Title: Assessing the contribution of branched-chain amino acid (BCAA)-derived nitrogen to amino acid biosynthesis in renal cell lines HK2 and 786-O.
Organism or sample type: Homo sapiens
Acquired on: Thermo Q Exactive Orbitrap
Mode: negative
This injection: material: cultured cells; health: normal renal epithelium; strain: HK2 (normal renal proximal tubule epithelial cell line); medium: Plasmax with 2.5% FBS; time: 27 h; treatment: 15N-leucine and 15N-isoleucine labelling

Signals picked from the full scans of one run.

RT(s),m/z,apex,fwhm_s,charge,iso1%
612,250.051,5.4e4,14,-,-
612,219.142,5.1e4,28,-,-
613,233.923,2.6e5,45,-,-
613,192.911,1.0e5,45,-,-
613,298.984,7.0e4,16,-,-
613,198.864,5.1e4,26,-,-
615,205.831,2.3e5,113,-,-
615,176.816,1.6e5,47,-,-
615,207.829,9.2e4,91,-,-
615,134.961,5.1e4,49,-,-
617,146.965,4.5e5,18,-,-
617,203.834,2.1e5,33,-,-
617,334.895,1.4e5,15,-,-
617,222.764,8.5e4,15,-,-
617,328.878,7.6e4,13,-,-
617,140.978,7.5e4,48,-,-
617,116.959,6.9e4,53,-,-
618,228.931,3.3e5,15,-,-
618,188.939,1.4e5,39,-,-
618,262.906,8.7e4,13,-,-
618,330.860,8.4e4,39,-,-
618,400.867,7.5e4,18,-,-
618,224.762,5.8e4,13,-,-
618,268.924,5.5e4,10,-,-
618,101.981,5.1e4,9,-,-
619,116.928,8.7e5,49,-,-
619,76.970,3.1e5,45,-,-
619,196.866,2.1e5,38,-,-
619,156.943,1.8e5,55,-,-
619,292.891,1.4e5,42,-,-
619,294.903,1.4e5,14,-,-
619,273.882,1.0e5,40,-,-
619,222.914,9.5e4,23,-,-
619,332.858,8.8e4,39,-,-
619,206.949,8.1e4,20,-,-
619,172.950,6.1e4,33,-,-
620,254.881,2.1e5,42,-,-
620,183.081,8.1e4,6,-,-
620,350.859,8.1e4,33,-,-
622,272.882,4.4e5,43,-,-
622,313.930,3.7e5,43,-,-
622,195.905,3.4e5,48,1,10
622,310.901,2.8e5,40,-,-
622,155.946,1.8e5,76,-,-
622,391.907,6.6e4,20,-,-
622,477.985,6.5e4,6,-,-
622,311.901,6.5e4,38,-,-
623,170.996,5.9e5,40,-,-
623,235.953,4.4e5,50,-,-
623,664.116,4.0e5,11,1,34
623,99.045,1.8e5,195,-,-
623,252.883,1.7e5,43,-,-
623,355.977,1.6e5,6,-,-
623,174.961,1.3e5,74,-,-
623,196.902,9.1e4,49,-,-
623,145.050,7.9e4,29,-,-
623,456.003,7.4e4,6,-,-
623,278.999,6.9e4,5,-,-
623,314.929,6.3e4,39,-,-
623,370.868,5.6e4,39,-,-
623,331.554,5.5e4,11,-,-
623,172.950,5.4e4,11,-,-
624,350.039,3.7e5,8,-,-
624,372.021,2.3e5,6,-,-
624,411.089,2.0e5,6,-,-
624,105.032,1.1e5,9,-,-
624,247.989,8.7e4,8,-,-
624,223.108,5.4e4,6,-,-
624,351.036,5.3e4,6,-,-
626,129.032,3.6e5,7,-,-
626,76.521,2.8e5,5,-,-
626,135.045,2.7e5,612,-,-
626,215.092,1.2e5,9,-,-
626,171.847,1.1e5,31,-,-
626,219.163,9.4e4,19,-,-
626,173.045,9.2e4,11,-,-
626,157.050,8.4e4,101,-,-
626,215.055,7.2e4,25,-,-
626,264.160,7.2e4,59,-,-
627,105.936,7.3e5,50,-,-
627,219.063,6.4e5,9,-,-
627,84.009,5.4e5,104,-,-
627,147.029,3.9e5,15,-,-
627,107.934,3.2e5,95,-,-
627,194.868,2.7e5,72,-,-
627,189.076,2.4e5,10,-,-
627,366.989,1.8e5,9,-,-
627,679.105,1.5e5,9,1,60
627,244.118,1.2e5,7,-,-
627,110.024,8.6e4,98,-,-
627,245.077,8.5e4,9,-,-
627,331.071,8.2e4,9,-,-
627,191.056,6.9e4,10,-,-
628,114.936,2.3e5,192,-,-
628,140.071,1.9e5,14,-,-
628,223.028,1.3e5,25,-,-
628,143.045,1.3e5,6,-,-
628,76.770,1.1e5,14,-,-
629,657.123,3.7e5,15,1,55
629,346.055,3.2e5,16,-,-
629,388.000,2.6e5,13,-,-
629,262.085,2.4e5,9,-,-
629,254.078,2.1e5,11,-,-
629,386.002,1.8e5,9,-,-
629,307.127,1.3e5,12,-,-
629,184.061,1.2e5,10,-,-
629,153.066,1.1e5,15,-,-
629,155.071,1.1e5,7,-,-
629,190.060,8.9e4,19,-,-
629,277.048,5.0e4,15,-,-
630,153.032,6.5e5,7,-,-
630,76.521,5.9e5,11,-,-
630,129.038,5.6e5,5,-,-
630,305.044,5.4e5,14,-,-
630,406.000,4.7e5,14,1,32
630,288.065,4.3e5,14,-,-
630,321.087,2.7e5,16,-,-
630,260.088,1.9e5,10,-,-
630,129.540,1.7e5,9,-,-
630,190.056,1.5e5,15,-,-
630,135.540,1.2e5,9,-,-
630,185.056,1.2e5,11,-,-
630,87.055,6.7e4,10,-,-
632,80.965,3.1e5,77,-,-
632,175.024,2.9e5,11,-,-
632,344.023,2.1e5,12,-,-
632,177.033,1.7e5,14,-,-
632,160.007,1.5e5,10,-,-
633,306.020,6.6e5,14,-,-
633,329.053,6.4e5,15,1,29
633,304.060,3.9e5,15,-,-
633,273.085,3.9e5,14,-,-
633,306.136,3.6e5,13,-,-
633,144.066,2.9e5,13,-,-
633,228.098,1.6e5,14,-,-
633,305.639,6.0e4,9,-,-
634,306.052,5.3e5,14,-,-
634,497.092,5.2e5,15,-,-
634,475.110,5.2e5,13,-,-
634,146.031,4.9e5,13,-,-
634,306.125,4.1e5,11,-,-
634,147.023,2.4e5,13,-,-
634,616.155,2.4e5,11,-,-
634,110.985,2.3e5,10,-,-
634,170.045,2.0e5,18,-,-
634,128.028,1.7e5,11,-,-
634,201.981,1.7e5,18,-,-
634,491.075,8.2e4,10,-,-
634,179.045,7.3e4,7,-,-
634,175.060,7.1e4,82,-,-
634,102.045,6.7e4,13,-,-
635,146.037,8.2e5,13,-,-
635,146.036,5.1e5,14,-,-
635,146.058,3.0e5,10,-,-
635,357.133,1.6e5,6,-,-
637,191.019,7.7e5,21,-,-
637,306.025,4.2e5,14,-,-
637,275.087,1.7e5,8,-,-
637,519.074,1.5e5,11,-,-
637,184.001,1.4e5,13,-,-
637,236.976,8.0e4,10,-,-
637,210.088,7.2e4,14,-,-
638,125.900,7.4e5,20,-,-
638,337.062,4.5e5,15,-,-
638,293.098,4.1e5,15,-,-
638,232.058,3.4e5,13,-,-
638,331.045,2.9e5,13,-,-
638,476.108,2.6e5,10,-,-
638,498.090,2.3e5,15,-,-
638,144.111,1.8e5,11,-,-
638,317.073,9.6e4,8,-,-
638,379.976,8.3e4,10,-,-
639,147.036,4.6e5,14,-,-
639,147.031,2.8e5,11,-,-
639,338.059,2.1e5,14,-,-
640,245.970,6.7e5,18,-,-
640,202.003,5.2e5,18,-,-
640,204.050,4.2e5,11,-,-
640,130.035,3.4e5,10,-,-
640,183.970,3.3e5,15,-,-
640,208.020,2.8e5,24,-,-
640,146.093,2.2e5,15,-,-
640,234.978,1.9e5,14,-,-
640,215.960,1.8e5,11,-,-
640,294.095,1.7e5,15,-,-
640,149.053,1.5e5,19,-,-
640,203.000,1.3e5,13,-,-
640,506.096,1.2e5,9,-,-
640,147.054,1.1e5,16,-,-
640,146.080,9.2e4,11,-,-
642,146.025,7.1e5,13,-,-
642,521.131,6.0e5,9,1,29
642,84.009,5.7e5,6,-,-
642,267.071,3.2e5,10,-,-
642,85.029,2.4e5,52,-,-
642,96.009,2.3e5,23,-,-
642,262.069,2.3e5,9,-,-
642,359.044,1.7e5,13,-,-
642,316.084,1.3e5,5,-,-
642,145.901,1.2e5,16,-,-
642,398.986,1.2e5,4,-,-
642,244.118,1.1e5,5,-,-
642,194.081,1.1e5,6,-,-
642,167.057,1.1e5,13,-,-
642,184.061,9.8e4,10,-,-
642,116.071,6.1e4,6,-,-
643,302.098,3.8e5,8,-,-
643,134.061,2.2e5,192,-,-
643,543.112,1.4e5,10,-,-
643,133.014,1.1e5,10,-,-
643,186.025,9.8e4,13,-,-
643,488.160,9.2e4,13,-,-
643,562.034,8.8e4,11,-,-
644,320.010,7.2e5,14,-,-
644,103.999,6.6e5,105,-,-
644,383.083,4.7e5,10,-,-
644,684.082,2.6e5,13,1,37
644,361.101,2.4e5,9,-,-
644,397.987,2.3e5,11,-,-
644,243.061,1.4e5,6,-,-
644,100.040,1.2e5,19,-,-
644,78.957,1.0e5,8,-,-
644,384.080,9.1e4,4,-,-
644,173.045,8.5e4,9,-,-
644,240.044,7.7e4,9,-,-
644,113.060,7.7e4,14,-,-
646,90.971,8.8e5,61,-,-
646,225.099,2.4e5,9,-,-
646,321.007,2.3e5,14,-,-
646,429.103,1.5e5,8,-,-
646,405.064,1.5e5,6,-,-
646,94.981,1.2e5,30,-,-
646,465.989,1.1e5,6,-,-
646,242.103,1.1e5,13,-,-
646,203.834,1.1e5,13,-,-
646,122.032,9.1e4,115,-,-
646,329.123,8.4e4,8,-,-
646,313.973,7.0e4,5,-,-
647,236.030,6.0e5,11,-,-
647,388.013,4.0e5,9,-,-
647,215.045,1.6e5,11,-,-
647,272.882,1.5e5,13,-,-
647,116.079,1.3e5,14,-,-
647,157.050,1.3e5,9,-,-
647,195.905,1.2e5,12,-,-
647,205.832,1.2e5,10,-,-
647,451.085,1.0e5,8,-,-
647,318.021,9.7e4,6,-,-
647,174.954,8.9e4,6,-,-
647,172.025,8.8e4,11,-,-
647,183.081,8.5e4,11,-,-
647,118.051,7.8e4,11,-,-
647,103.003,7.5e4,11,-,-
647,262.144,6.6e4,11,-,-
648,98.024,3.0e5,52,-,-
648,471.104,1.8e5,12,-,-
648,205.159,1.7e5,98,-,-
648,235.953,1.6e5,8,-,-
648,169.065,1.0e5,83,-,-
648,256.236,8.5e4,16,-,-
648,156.066,8.0e4,11,-,-
648,145.014,6.3e4,14,-,-
648,261.149,5.9e4,17,-,-
649,121.040,4.7e5,27,-,-
649,94.993,1.6e5,27,-,-
649,350.039,7.7e4,9,-,-
649,153.071,6.5e4,12,-,-
651,301.064,4.0e5,9,-,-
651,121.065,6.7e4,17,-,-
652,129.092,5.8e5,59,1,6
652,174.030,4.6e5,15,-,-
652,302.061,1.6e5,6,-,-
652,369.067,1.3e5,9,-,-
652,307.114,1.1e5,11,-,-
652,175.012,9.3e4,13,-,-
652,112.985,9.1e4,9,-,-
652,180.066,8.9e4,22,-,-
652,323.046,8.4e4,15,-,-
652,88.048,7.6e4,13,-,-
652,216.829,7.4e4,18,-,-
653,131.082,5.8e5,5,-,-
653,89.037,5.4e5,6,-,-
653,174.105,2.0e5,14,-,-
653,145.123,1.5e5,97,-,-
653,483.077,8.3e4,8,-,-
653,133.013,7.9e4,8,-,-
653,116.007,7.9e4,10,-,-
653,175.027,7.9e4,14,-,-
653,461.095,5.0e4,11,-,-
655,112.040,6.6e5,9,-,-
655,329.060,4.2e5,12,-,-
655,196.022,3.7e5,14,-,-
655,115.016,3.5e5,8,-,-
655,207.102,1.7e5,104,-,-
655,349.088,1.7e5,6,-,-
655,231.955,1.4e5,12,-,-
655,133.086,8.6e4,29,-,-
655,351.041,5.4e4,10,-,-
656,330.056,1.6e5,10,-,-
656,239.059,1.3e5,82,-,-
656,223.133,1.1e5,17,-,-
656,171.102,1.1e5,83,-,-
656,484.077,1.1e5,9,1,39
656,149.060,9.3e4,10,-,-
656,372.067,8.8e4,10,-,-
656,96.993,5.2e4,13,-,-
657,156.030,9.0e5,14,1,12
657,288.046,6.6e5,12,1,15
657,155.009,4.1e5,13,-,-
657,309.031,1.5e5,13,-,-
657,160.061,1.3e5,17,-,-
657,196.070,1.2e5,15,-,-
657,443.065,1.0e5,5,-,-
657,262.972,8.3e4,6,-,-
658,273.965,3.9e5,12,-,-
658,187.987,3.0e5,12,-,-
658,115.920,2.3e5,18,-,-
658,442.068,1.5e5,9,-,-
658,371.069,1.2e5,9,-,-
658,113.037,1.1e5,12,-,-
658,142.050,9.7e4,6,-,-
658,122.032,9.6e4,6,-,-
658,464.049,9.1e4,8,-,-
658,173.008,9.1e4,8,-,-
658,345.028,8.5e4,14,-,-
658,195.001,8.2e4,8,-,-
658,197.019,5.3e4,13,-,-
660,174.052,2.8e5,15,-,-
660,114.936,1.7e5,14,-,-
660,331.012,1.4e5,9,-,-
660,382.549,1.3e5,9,2,76
661,132.035,2.9e5,15,-,-
661,194.004,2.0e5,17,-,-
661,272.053,1.9e5,10,-,-
661,175.060,1.7e5,15,-,-
661,135.081,1.3e5,62,-,-
661,425.982,1.0e5,9,-,-
661,173.998,7.2e4,14,-,-
661,289.042,6.8e4,13,-,-
661,307.125,6.7e4,6,-,-
661,151.076,6.2e4,9,-,-
661,141.923,6.1e4,21,-,-
662,132.013,1.5e5,10,-,-
662,135.970,1.1e5,64,-,-
662,89.043,8.1e4,11,-,-
662,384.969,6.5e4,11,-,-
662,93.018,5.9e4,20,-,-
663,305.994,3.3e5,13,-,-
663,248.972,2.4e5,300,-,-
663,383.972,1.6e5,15,-,-
663,190.017,1.1e5,9,-,-
663,223.133,8.3e4,70,-,-
663,259.017,7.9e4,5,-,-
663,216.012,5.9e4,14,-,-
663,132.020,5.5e4,6,-,-
663,329.107,5.4e4,8,-,-
663,237.950,5.3e4,5,-,-
665,468.128,7.2e4,9,-,-
665,273.037,6.1e4,13,-,-
666,259.975,8.5e4,9,-,-
666,474.145,8.0e4,9,-,-
666,306.992,7.9e4,8,-,-
666,216.830,6.9e4,13,-,-
666,337.077,6.2e4,16,-,-
666,397.987,6.0e4,10,-,-
666,350.040,5.0e4,17,-,-
666,208.020,4.9e4,15,-,-
667,217.007,2.2e5,13,-,-
667,320.010,1.6e5,13,-,-
667,260.128,6.8e4,38,-,-
667,348.052,6.8e4,9,-,-
667,299.968,4.9e4,13,-,-
668,104.035,5.9e5,7,-,-
668,143.915,1.4e5,30,-,-
668,240.143,1.1e5,54,-,-
668,217.082,8.7e4,10,-,-
670,343.090,1.2e5,11,-,-
670,157.050,8.2e4,51,-,-
670,247.092,5.8e4,10,-,-
671,117.019,3.3e5,6,-,-
671,168.049,5.6e4,48,-,-
672,154.027,4.2e5,20,-,-
672,146.965,3.2e5,24,-,-
672,78.959,2.9e5,9,-,-
672,404.103,1.3e5,18,-,-
672,159.066,9.7e4,59,-,-
672,231.023,7.8e4,13,-,-
672,244.170,5.3e4,35,-,-
672,341.108,5.0e4,21,-,-
674,152.011,3.1e5,23,-,-
674,278.000,1.8e5,16,-,-
674,258.920,6.2e4,51,-,-
674,449.106,5.6e4,11,-,-
675,104.035,7.2e5,9,1,5
675,154.062,3.6e5,30,-,-
675,76.970,3.5e5,10,-,-
675,168.042,2.0e5,19,-,-
675,226.048,1.1e5,21,-,-
676,144.975,3.8e5,41,-,-
676,122.985,3.5e5,13,-,-
